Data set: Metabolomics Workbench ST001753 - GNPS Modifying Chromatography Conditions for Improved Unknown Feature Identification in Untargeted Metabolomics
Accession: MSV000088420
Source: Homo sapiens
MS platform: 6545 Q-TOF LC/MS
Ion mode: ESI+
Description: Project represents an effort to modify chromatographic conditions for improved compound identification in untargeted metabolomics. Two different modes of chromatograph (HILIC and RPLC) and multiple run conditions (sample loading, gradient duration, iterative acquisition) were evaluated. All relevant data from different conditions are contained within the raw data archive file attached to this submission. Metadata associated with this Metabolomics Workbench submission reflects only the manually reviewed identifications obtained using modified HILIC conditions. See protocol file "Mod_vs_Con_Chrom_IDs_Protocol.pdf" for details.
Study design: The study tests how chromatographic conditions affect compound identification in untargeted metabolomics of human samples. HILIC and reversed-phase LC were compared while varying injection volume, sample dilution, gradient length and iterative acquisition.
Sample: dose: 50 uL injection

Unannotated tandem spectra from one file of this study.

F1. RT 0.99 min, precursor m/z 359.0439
359.041=100, 315.118=2, 315.051=52, 301.036=58, 297.045=9, 277.047=8, 271.054=6, 269.047=62
257.037=17, 255.031=26, 251.038=16, 204.025=16, 199.992=9, 198.943=19, 197.975=1, 134.047=2
134.018=19, 132.158=2, 132.135=18, 132.004=8, 106.952=3

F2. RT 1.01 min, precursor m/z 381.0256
381.026=100, 337.032=33, 335.018=15, 323.962=2, 323.931=5, 323.021=19, 319.034=8, 309.043=4
295.031=2, 255.092=1, 255.035=19, 253.014=17, 243.027=12, 206.893=5, 199.991=42, 198.883=2
154.023=1, 153.985=16, 126.973=7, 82.942=4, 80.947=32, 62.983=6

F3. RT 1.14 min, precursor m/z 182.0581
182.055=100, 138.071=20

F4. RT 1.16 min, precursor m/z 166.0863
166.084=100, 58.065=63

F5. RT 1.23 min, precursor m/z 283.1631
166.083=100, 158.027=6, 140.067=55, 132.983=3, 112.957=3, 104.991=2, 96.919=13, 96.079=12

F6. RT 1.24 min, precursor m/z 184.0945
125.250=4, 125.234=23, 40.962=100

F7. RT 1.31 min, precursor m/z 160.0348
160.032=25, 118.985=65, 116.048=100, 88.077=34, 70.064=30, 62.981=17, 59.050=26, 44.051=41

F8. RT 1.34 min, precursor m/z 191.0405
191.039=96, 173.057=6, 173.028=61, 108.080=20, 100.982=26, 62.983=100, 61.999=14, 56.049=28

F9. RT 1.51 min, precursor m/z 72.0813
72.078=11, 57.055=100, 56.047=34, 55.052=59, 53.036=5, 44.048=6, 42.032=44

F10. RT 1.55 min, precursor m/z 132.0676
90.050=3, 88.034=2, 86.055=7, 74.055=44, 73.047=1, 68.045=2, 60.040=25, 58.060=3
56.045=89, 45.030=100, 44.046=32, 43.025=4, 43.014=3, 42.030=71

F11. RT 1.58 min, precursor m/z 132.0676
132.069=1, 102.049=1, 90.049=4, 88.034=3, 87.049=1, 86.054=6, 84.074=2, 74.055=54
73.047=2, 68.044=2, 60.040=18, 58.061=7, 56.045=100, 45.030=99, 44.046=37, 43.025=4
43.014=2, 42.030=69

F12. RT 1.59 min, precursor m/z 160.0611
132.059=12, 114.049=14, 102.049=5, 101.054=8, 101.041=4, 88.034=10, 86.055=72, 83.044=5
74.055=39, 70.061=3, 60.076=9, 60.040=38, 59.044=4, 59.008=3, 58.060=2, 58.024=10
56.045=100, 55.050=20, 55.037=3, 45.030=21, 44.046=2, 42.030=47

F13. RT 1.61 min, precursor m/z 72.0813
57.054=100, 56.046=33, 55.051=56, 53.035=6, 44.047=3, 42.031=46

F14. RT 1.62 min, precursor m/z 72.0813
57.054=100, 56.046=32, 55.051=49, 53.035=5, 44.047=4, 42.031=44

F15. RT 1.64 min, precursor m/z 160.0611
132.060=12, 114.049=14, 102.049=5, 101.054=23, 88.034=14, 86.055=81, 83.044=16, 74.055=42
70.061=4, 68.045=2, 60.077=34, 60.040=36, 59.045=11, 59.009=3, 58.061=4, 58.025=10
56.045=100, 55.050=64, 45.030=24, 44.046=3, 43.014=5, 42.030=50

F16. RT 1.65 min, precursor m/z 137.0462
120.013=8, 119.029=94, 110.029=100, 108.048=2, 94.035=51, 92.053=17, 92.019=6, 91.049=6
83.019=2, 82.035=33, 67.025=7, 65.033=2, 55.025=26, 43.014=2, 40.014=1

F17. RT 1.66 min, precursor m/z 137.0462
120.046=3, 120.013=6, 119.030=88, 110.030=100, 108.047=2, 94.035=43, 92.052=18, 92.019=5
91.049=4, 83.019=3, 82.035=30, 67.025=7, 65.008=1, 55.025=28, 40.014=1

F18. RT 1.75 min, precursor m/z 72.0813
57.052=100, 56.045=32, 55.049=59, 53.034=4, 44.045=6, 42.030=50

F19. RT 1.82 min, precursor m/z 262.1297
244.110=39, 216.115=100, 198.104=43, 168.093=7, 161.060=20, 156.094=6, 150.083=12, 143.049=9
130.079=20, 127.031=12, 118.079=23, 114.083=8, 112.032=12, 102.085=12, 97.021=24, 87.025=17
85.022=14, 84.074=54, 72.074=92, 69.027=14, 57.028=6, 45.028=11

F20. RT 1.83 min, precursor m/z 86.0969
71.066=3, 70.059=8, 69.064=7, 58.060=7, 57.052=71, 56.044=56, 44.045=100, 43.049=3
43.036=3, 42.029=16, 41.034=61

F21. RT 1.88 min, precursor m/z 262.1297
244.111=28, 216.117=100, 198.106=33, 196.090=6, 180.096=7, 161.062=14, 154.080=7, 150.084=9
143.051=14, 130.080=19, 127.033=8, 118.080=20, 114.085=10, 112.034=17, 102.085=16, 97.023=22
87.027=15, 85.023=11, 84.076=33, 72.076=90, 69.028=13, 59.032=5

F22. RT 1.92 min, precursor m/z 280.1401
262.121=28, 244.111=52, 234.127=7, 216.116=100, 198.106=28, 196.090=4, 161.062=6, 150.085=4
145.042=4, 143.051=6, 130.080=14, 127.033=8, 118.080=23, 114.085=8, 102.084=6, 97.022=10
87.026=4, 85.023=11, 84.075=18, 72.076=48, 69.028=3, 57.029=3

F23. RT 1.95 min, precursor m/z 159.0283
115.048=30, 113.001=31, 112.081=43, 99.092=33, 98.981=11, 86.057=31, 78.034=6, 77.032=2
74.055=3, 72.046=25, 70.061=100, 68.978=63, 58.062=90, 56.018=18

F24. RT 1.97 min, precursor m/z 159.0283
113.104=52, 113.066=28, 111.069=60, 99.094=100, 85.071=3, 85.033=74, 72.078=49, 70.061=98
68.977=47, 60.072=44, 58.060=10, 55.977=48, 42.029=19

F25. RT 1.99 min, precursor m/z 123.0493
123.051=39, 106.024=5, 105.040=2, 96.040=6, 95.045=37, 80.046=99, 79.037=1, 78.030=32
77.035=100, 68.046=2, 67.051=6, 65.035=1, 55.015=2, 53.035=10, 51.020=7, 44.010=1
41.036=3

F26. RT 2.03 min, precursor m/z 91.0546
65.034=100, 63.019=10, 51.019=6, 49.983=1, 41.035=7

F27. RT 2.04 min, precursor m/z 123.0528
123.049=31, 106.023=4, 105.039=2, 96.039=4, 95.044=30, 80.045=89, 78.029=22, 77.034=100
67.050=6, 65.034=2, 55.014=1, 53.035=12, 51.019=6, 41.035=2

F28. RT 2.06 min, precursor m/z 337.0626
293.066=5, 291.039=5, 279.050=61, 275.055=6, 261.041=7, 247.061=20, 235.060=5, 233.046=16
221.043=6, 217.052=11, 204.019=100, 203.071=61, 190.002=5, 182.036=5, 178.002=15, 175.040=15
160.028=9, 146.014=16, 138.046=20, 131.998=32, 72.077=5, 62.978=4

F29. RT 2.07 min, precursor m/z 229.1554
170.077=3, 166.081=1, 142.081=100, 126.086=3, 124.071=17, 114.087=3, 114.050=7, 98.055=2
96.077=5, 95.080=1, 86.092=1, 70.061=73, 68.046=3, 60.077=37, 59.069=7, 58.062=17
55.014=1, 45.053=1

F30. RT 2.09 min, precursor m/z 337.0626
293.068=8, 279.050=68, 278.041=3, 261.038=12, 247.059=22, 235.059=5, 233.044=19, 221.041=5
217.049=12, 204.018=100, 203.070=62, 189.055=4, 184.972=4, 178.002=18, 175.039=28, 160.028=13
146.013=23, 138.047=22, 131.998=50, 103.980=11, 72.075=3, 62.977=4

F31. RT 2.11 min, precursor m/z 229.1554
170.074=2, 142.080=100, 126.084=3, 124.069=11, 116.065=1, 114.084=1, 114.049=7, 98.054=2
96.075=1, 70.061=72, 68.045=3, 60.077=28, 59.069=6, 58.061=20, 55.014=2

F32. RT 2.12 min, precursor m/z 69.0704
53.034=10, 43.050=4, 42.035=2, 41.397=2, 41.035=100

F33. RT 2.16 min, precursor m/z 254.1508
210.150=2, 209.120=5, 208.136=97, 193.125=6, 190.126=6, 181.124=2, 180.116=7, 156.068=19
112.079=6, 110.064=100, 99.072=4, 95.053=26, 93.038=3, 83.053=6, 82.046=3, 43.013=29

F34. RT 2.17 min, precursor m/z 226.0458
184.864=6, 181.123=31, 139.116=32, 121.982=41, 120.047=36, 119.980=49, 119.026=5, 118.988=100
86.088=72, 84.073=13, 62.977=24, 58.059=10, 56.959=30

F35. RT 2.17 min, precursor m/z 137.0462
120.044=3, 120.011=9, 119.028=74, 118.054=1, 110.027=100, 109.056=1, 108.068=1, 108.046=6
107.042=3, 94.067=1, 94.033=42, 93.000=1, 92.050=28, 92.017=8, 91.047=11, 83.017=2
82.033=32, 67.023=4, 66.035=2, 65.033=4, 55.023=24, 43.013=2

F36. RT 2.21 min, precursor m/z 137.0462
120.047=6, 120.013=9, 119.029=83, 118.054=4, 110.029=100, 109.043=2, 108.047=11, 94.034=46
93.002=2, 92.052=74, 92.019=5, 91.049=34, 83.019=6, 82.068=1, 82.035=28, 77.033=2
67.024=9, 66.037=2, 65.034=5, 55.025=33, 43.014=2, 41.036=1

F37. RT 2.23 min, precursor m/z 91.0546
65.032=100, 63.016=7, 51.017=4, 41.034=11

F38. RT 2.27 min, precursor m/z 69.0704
43.049=2, 42.028=4, 41.034=100

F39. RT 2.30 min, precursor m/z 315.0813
258.067=3, 257.066=59, 256.059=8, 253.067=7, 239.056=11, 211.058=5, 184.971=3, 182.034=100
160.052=6, 156.020=4, 154.004=10, 138.043=5, 137.098=8, 136.029=3, 115.115=4, 110.014=3
72.074=10, 66.025=5

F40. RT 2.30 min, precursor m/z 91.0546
65.033=100, 63.017=6, 51.017=6, 41.034=9

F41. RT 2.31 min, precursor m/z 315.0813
271.082=6, 257.066=59, 256.059=4, 239.056=15, 211.058=3, 205.978=4, 182.034=100, 163.075=4
154.004=6, 138.045=6, 137.098=5, 124.029=5, 110.014=5, 72.074=3, 70.059=5

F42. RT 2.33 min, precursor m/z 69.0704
65.957=4, 54.041=3, 53.033=10, 51.016=2, 50.623=3, 43.048=2, 42.029=10, 41.033=100
40.997=1

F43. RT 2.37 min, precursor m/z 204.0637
158.124=15, 148.062=2, 145.046=2, 144.097=3, 134.075=4, 132.038=2, 116.102=3, 106.056=2
101.014=3, 100.019=3, 88.071=3, 85.025=100, 84.077=10, 72.040=2, 71.056=14, 71.045=10
60.078=13, 58.062=4, 57.042=13, 57.030=3, 56.961=3, 43.015=5

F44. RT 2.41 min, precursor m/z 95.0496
77.033=100, 68.045=2, 68.008=1, 67.049=6, 65.034=4, 55.013=5, 51.019=21, 41.035=8

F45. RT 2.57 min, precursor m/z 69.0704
54.032=1, 53.036=1, 43.051=2, 42.032=6, 41.191=1, 41.038=100

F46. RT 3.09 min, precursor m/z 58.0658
58.065=71, 43.042=100, 42.034=87, 41.279=3, 41.039=55

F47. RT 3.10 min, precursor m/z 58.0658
58.066=71, 56.050=5, 43.307=1, 43.042=83, 42.034=100, 41.062=1, 41.039=42

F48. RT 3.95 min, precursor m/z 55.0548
51.022=100

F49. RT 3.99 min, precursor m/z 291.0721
247.105=2, 245.092=13, 223.984=2, 201.103=4, 199.089=4, 184.080=2, 162.049=2, 160.076=19
159.028=100, 158.060=9, 158.044=2, 146.061=3, 146.043=3, 132.081=3, 132.044=2, 130.096=2
130.062=2, 128.035=2, 110.070=4, 100.039=2, 85.028=3, 72.079=2

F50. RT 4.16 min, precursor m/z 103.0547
77.028=100, 51.014=16

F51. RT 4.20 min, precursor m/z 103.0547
77.027=100, 51.013=16

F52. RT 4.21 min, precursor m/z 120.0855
118.052=2, 103.042=100, 102.034=2, 93.057=9, 91.042=23, 80.038=1, 77.027=57, 65.028=1
51.013=2, 42.025=3

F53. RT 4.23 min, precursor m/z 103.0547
77.027=100, 51.013=16

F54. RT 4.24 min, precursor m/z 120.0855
118.052=2, 103.042=100, 102.033=2, 93.057=9, 91.042=24, 80.037=1, 77.027=58, 65.027=1
51.013=2, 42.025=3

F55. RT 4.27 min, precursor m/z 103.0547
77.027=100, 51.013=14

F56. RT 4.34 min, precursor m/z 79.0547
77.027=100, 53.028=8, 51.013=51, 50.005=1

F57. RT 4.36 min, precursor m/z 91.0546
65.028=100, 63.012=10, 51.013=5, 41.029=10

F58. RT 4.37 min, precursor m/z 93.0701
91.042=23, 78.035=4, 77.027=100, 66.035=2, 65.028=7, 53.028=1, 51.013=37, 41.029=2

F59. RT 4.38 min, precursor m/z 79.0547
77.027=100, 53.029=8, 51.013=48

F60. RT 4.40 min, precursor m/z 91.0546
65.028=100, 63.012=8, 51.013=4, 41.029=10

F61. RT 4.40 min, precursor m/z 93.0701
91.042=20, 78.035=4, 77.027=100, 66.035=2, 65.028=7, 53.028=1, 51.013=39, 41.029=2

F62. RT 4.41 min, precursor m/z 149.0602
121.051=2, 107.036=8, 103.042=100, 102.033=1, 93.057=12, 91.042=12, 79.042=89, 77.027=52
51.013=3, 43.008=2

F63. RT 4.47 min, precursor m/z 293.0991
161.017=12, 160.046=85, 132.052=100, 114.041=14, 104.058=2, 102.042=4, 88.027=14, 86.048=11
74.049=8, 60.033=3, 56.039=2, 42.024=1
